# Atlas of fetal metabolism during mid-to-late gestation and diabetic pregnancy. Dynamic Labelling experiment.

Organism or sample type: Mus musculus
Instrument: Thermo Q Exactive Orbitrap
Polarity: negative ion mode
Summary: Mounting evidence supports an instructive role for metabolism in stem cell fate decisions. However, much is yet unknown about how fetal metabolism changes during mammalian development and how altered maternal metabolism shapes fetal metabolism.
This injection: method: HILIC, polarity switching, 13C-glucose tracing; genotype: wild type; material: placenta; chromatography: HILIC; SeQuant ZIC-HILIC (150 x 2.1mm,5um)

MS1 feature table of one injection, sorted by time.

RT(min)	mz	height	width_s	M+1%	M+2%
13.53	407.0135	6.6e4	26	-	-
13.53	341.1906	4.3e4	20	-	-
13.53	447.0060	3.4e4	23	-	-
13.53	155.9456	3.3e4	315	-	-
13.53	384.1287	2.7e4	26	-	-
13.53	512.9773	2.3e4	23	-	-
13.53	490.0927	1.6e4	20	-	-
13.53	251.0519	1.3e4	16	-	-
13.53	388.8906	1.1e4	23	-	-
13.53	248.0790	7.9e3	26	-	-
13.59	301.0497	1.6e5	23	7	-
13.59	156.0765	9.0e4	23	-	-
13.59	369.1967	7.5e4	16	-	-
13.59	341.0419	7.4e4	26	-	-
13.59	174.1005	3.7e4	26	-	-
13.59	384.1911	3.3e4	23	-	-
13.59	362.1469	3.2e4	26	-	-
13.59	391.1788	3.2e4	13	-	-
13.59	293.0625	3.2e4	23	-	-
13.59	279.0679	2.7e4	23	-	-
13.59	284.0709	2.5e4	23	-	-
13.59	413.1607	2.5e4	13	-	-
13.59	385.0317	2.4e4	26	-	-
13.59	337.0260	2.3e4	20	-	-
13.59	317.0235	2.3e4	23	-	-
13.59	315.0444	2.1e4	23	-	-
13.59	258.0812	2.1e4	20	-	-
13.59	251.0933	1.6e4	23	-	-
13.59	422.9876	1.6e4	20	-	-
13.59	357.0159	1.4e4	20	-	-
13.59	367.0209	1.4e4	13	-	-
13.59	424.1213	1.3e4	23	-	-
13.59	257.0859	1.2e4	16	-	-
13.59	377.0185	1.2e4	13	-	-
13.59	365.1907	1.1e4	13	-	-
13.59	407.9008	1.1e4	43	-	-
13.59	141.0543	1.0e4	262	-	-
13.64	174.9534	3.2e4	318	-	-
13.64	211.0592	1.8e4	23	-	-
13.64	284.0233	9.0e3	20	-	-
13.69	145.0856	7.5e3	76	-	-
13.75	281.1498	7.9e3	26	-	-
13.75	172.1411	7.9e3	32	-	-
13.75	236.9205	7.6e3	23	-	-
13.75	426.8576	7.0e3	23	-	-
13.80	101.9794	9.3e3	52	-	-
13.80	223.1330	6.8e3	43	-	-
13.80	161.8927	6.7e3	23	-	-
13.86	294.1781	1.7e4	704	-	-
13.86	260.9284	1.6e4	365	-	-
13.86	291.1992	1.4e4	574	-	-
13.86	253.9053	1.3e4	62	-	-
13.86	238.9281	1.2e4	139	-	-
13.86	207.1379	9.2e3	29	-	-
13.86	143.0811	8.4e3	23	-	-
13.86	158.8918	7.7e3	69	-	-
13.91	204.9121	9.9e4	448	-	-
13.91	144.9740	6.8e4	40	-	-
13.91	235.1203	6.6e4	232	17	-
13.91	237.9312	5.0e4	56	-	-
13.91	118.0495	3.2e4	43	-	-
13.91	209.0895	2.9e4	89	-	-
13.91	220.9351	2.8e4	517	-	-
13.91	440.8589	2.8e4	63	-	-
13.91	221.1537	2.1e4	277	-	-
13.91	166.0457	1.9e4	367	-	-
13.91	236.1043	1.6e4	832	-	-
13.91	340.0067	1.5e4	23	-	-
13.91	277.1836	1.5e4	599	-	-
13.91	439.9658	1.4e4	20	-	-
13.91	222.9259	1.3e4	26	-	-
13.91	253.0855	1.2e4	620	-	-
13.91	318.0253	1.2e4	20	-	-
13.91	260.1284	1.1e4	302	-	-
13.91	124.9900	9.7e3	13	-	-
13.91	379.9993	9.6e3	20	-	-
13.91	461.9477	9.5e3	16	-	-
13.91	212.0923	7.8e3	23	-	-
13.91	171.9990	7.8e3	33	-	-
13.91	284.8665	7.4e3	23	-	-
13.96	481.9845	1.2e4	23	-	-
13.96	211.1076	1.2e4	29	-	-
13.96	240.8887	1.1e4	139	-	-
13.96	192.1017	1.0e4	66	-	-
13.96	184.1081	1.0e4	26	-	-
13.96	299.2583	8.4e3	26	-	-
14.02	184.9662	3.4e4	381	-	-
14.02	210.0797	2.3e4	43	-	-
14.02	178.9327	2.1e4	411	-	-
14.02	156.9538	2.1e4	202	-	-
14.02	272.9210	1.3e4	36	-	-
14.02	114.9568	1.1e4	648	-	-
14.02	456.8335	1.0e4	30	-	-
14.02	292.1911	1.0e4	73	-	-
14.02	235.1329	9.6e3	69	-	-
14.02	132.0288	8.5e3	53	-	-
14.02	234.1570	7.9e3	30	-	-
14.07	166.9560	1.8e4	405	-	-
14.07	166.0472	1.5e4	86	-	-
14.07	506.8300	1.4e4	49	-	-
14.07	139.9367	1.3e4	746	-	-
14.07	293.8978	1.2e4	119	-	-
14.07	282.9104	1.2e4	36	-	-
14.07	258.9025	1.1e4	100	-	-
14.07	178.0530	1.1e4	236	-	-
14.07	172.9913	1.1e4	109	-	-
14.07	271.2271	8.9e3	46	-	-
14.07	164.8941	7.4e3	23	-	-
14.07	211.1328	7.3e3	16	-	-
14.13	416.8407	2.2e4	123	-	-
14.13	326.1867	2.0e4	809	-	-
14.13	436.8424	1.0e4	76	-	-
14.13	234.9318	1.0e4	196	-	-
14.13	185.9632	9.0e3	64	-	-
14.13	280.8816	9.0e3	26	-	-
14.13	219.9388	8.5e3	43	-	-
14.18	199.0057	1.5e4	620	-	-
14.18	246.0563	1.4e4	64	-	-
14.18	360.8868	1.4e4	252	-	-
14.18	203.0559	1.0e4	80	-	-
14.18	183.0659	9.8e3	23	-	-
14.18	233.9232	9.1e3	77	-	-
14.18	111.9360	8.8e3	37	-	-
14.18	330.8793	8.4e3	33	-	-
14.24	334.8950	1.2e5	219	-	-
14.24	400.8665	7.6e4	146	-	-
14.24	350.8690	3.5e4	222	-	-
14.24	180.9248	1.2e4	57	-	-
14.24	413.9583	9.8e3	40	-	-
14.30	139.9741	7.7e3	72	-	-
14.35	246.8970	1.3e4	60	-	-
14.35	286.8895	1.0e4	57	-	-
14.41	272.8825	1.2e5	239	-	-
14.41	244.1655	3.3e4	23	-	-
14.41	523.9377	1.6e4	189	-	-
14.41	201.0869	1.3e4	20	-	-
14.41	191.0560	8.6e3	69	-	-
14.41	97.0281	7.9e3	47	-	-
14.41	154.0496	7.9e3	20	-	-
14.41	162.0296	7.2e3	27	-	-
14.41	326.8505	7.0e3	23	-	-
14.46	156.1015	8.3e3	37	-	-
14.52	209.1008	1.0e5	23	-	-
14.52	249.0935	4.1e4	23	-	-
14.52	315.0651	3.6e4	23	-	-
14.52	192.0741	3.5e4	23	-	-
14.52	170.0921	3.2e4	23	-	-
14.52	355.0575	1.7e4	20	-	-
14.52	421.0295	1.5e4	23	-	-
14.57	228.2038	7.4e3	24	-	-
14.57	426.8565	7.4e3	87	-	-
14.57	213.1484	6.5e3	37	-	-
14.63	208.9334	1.3e4	54	-	-
14.63	589.9093	1.0e4	130	-	-
14.63	109.0281	7.4e3	27	-	-
14.68	417.1785	8.1e3	34	-	-
14.74	134.8932	5.0e4	67	-	-
14.74	136.8902	2.0e4	64	-	-
14.80	433.9477	1.1e4	153	-	-
14.80	155.0448	7.6e3	30	-	-
14.86	281.1071	1.2e4	34	-	-
14.86	604.7631	8.5e3	57	-	-
14.86	101.9794	8.4e3	34	-	-
14.91	146.9646	2.5e4	34	-	-
14.91	542.7895	1.2e4	239	-	-
14.91	499.9195	8.1e3	57	-	-
14.91	205.0719	7.9e3	24	-	-
14.91	226.1075	7.6e3	17	-	-
14.91	488.8617	7.4e3	24	-	-
14.97	116.0784	8.7e3	70	-	-
15.02	184.0609	8.5e3	70	-	-
15.02	165.0768	7.6e3	80	-	-
15.02	103.0022	7.2e3	20	-	-
15.08	116.9316	1.2e4	110	-	-
15.08	297.0461	1.1e4	229	-	-
15.14	215.0916	8.1e3	87	-	-
15.14	161.8927	8.0e3	20	-	-
15.14	158.8917	7.9e3	40	-	-
15.19	339.1987	1.4e4	709	-	-
15.19	117.0655	9.9e3	249	-	-
15.19	196.9276	9.7e3	186	-	-
15.19	456.8257	8.5e3	20	-	-
15.19	134.0709	7.5e3	27	-	-
15.25	298.9127	1.7e4	463	-	-
15.25	274.8799	1.3e4	150	-	-
15.25	350.8593	1.1e4	160	-	-
15.25	71.0124	1.0e4	83	-	-
15.25	159.1012	7.7e3	63	-	-
15.30	442.8305	1.4e4	298	-	-
15.30	478.8065	9.9e3	104	-	-
15.30	352.8406	8.7e3	40	-	-
15.30	162.0295	8.2e3	43	-	-
15.30	192.1017	6.9e3	33	-	-
15.35	273.8824	2.8e4	203	-	-
15.35	460.8419	1.2e4	305	-	-
15.35	296.9072	9.0e3	40	-	-
15.35	164.8941	8.8e3	67	-	-
15.35	186.9321	8.3e3	73	-	-
15.35	281.1497	7.9e3	74	-	-
15.47	312.1712	1.9e4	843	-	-
